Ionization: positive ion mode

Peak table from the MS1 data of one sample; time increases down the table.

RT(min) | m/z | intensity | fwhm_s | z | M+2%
0.71 | 870.761 | 6.1e1 | 3 | - | -
0.71 | 869.761 | 5.8e1 | 2 | - | -
0.71 | 441.849 | 5.5e1 | 4 | - | -
0.71 | 298.927 | 5.0e1 | 2 | - | -
0.71 | 130.025 | 3.6e1 | 3 | - | -
0.71 | 297.931 | 3.6e1 | 4 | - | -
0.71 | 301.884 | 3.6e1 | 4 | - | -
0.71 | 483.820 | 3.5e1 | 5 | - | -
0.71 | 367.856 | 3.1e1 | 3 | - | -
0.71 | 115.992 | 3.0e1 | 5 | - | -
0.71 | 153.035 | 2.9e1 | 4 | - | -
0.71 | 156.015 | 2.2e1 | 4 | - | -
0.71 | 873.732 | 2.2e1 | 4 | - | -
0.71 | 356.911 | 2.1e1 | 3 | - | -
0.72 | 296.931 | 7.8e1 | 4 | - | -
0.72 | 112.973 | 7.8e1 | 4 | - | -
0.72 | 528.853 | 7.6e1 | 2 | - | -
0.72 | 450.873 | 7.5e1 | 4 | - | -
0.72 | 582.851 | 7.2e1 | 3 | - | -
0.72 | 496.876 | 6.8e1 | 4 | - | -
0.72 | 100.029 | 5.6e1 | 5 | - | -
0.72 | 110.320 | 5.0e1 | 3 | - | -
0.72 | 785.755 | 4.9e1 | 3 | - | -
0.72 | 499.862 | 4.9e1 | 3 | - | -
0.72 | 585.845 | 4.8e1 | 3 | - | -
0.72 | 500.856 | 4.3e1 | 4 | - | -
0.72 | 110.684 | 4.0e1 | 3 | - | -
0.72 | 241.990 | 3.9e1 | 2 | - | -
0.72 | 354.920 | 3.2e1 | 3 | - | -
0.72 | 680.768 | 3.2e1 | 4 | - | -
0.72 | 152.040 | 3.1e1 | 4 | - | -
0.72 | 387.891 | 3.1e1 | 3 | - | -
0.72 | 812.768 | 3.0e1 | 3 | - | -
0.72 | 984.726 | 2.9e1 | 3 | - | -
0.72 | 760.765 | 2.5e1 | 2 | - | -
0.72 | 654.798 | 2.4e1 | 2 | - | -
0.72 | 885.244 | 1.8e1 | 2 | - | -
0.72 | 655.798 | 1.7e1 | 3 | - | -
0.72 | 928.728 | 1.4e1 | 4 | - | -
0.72 | 886.734 | 1.3e1 | 4 | - | -
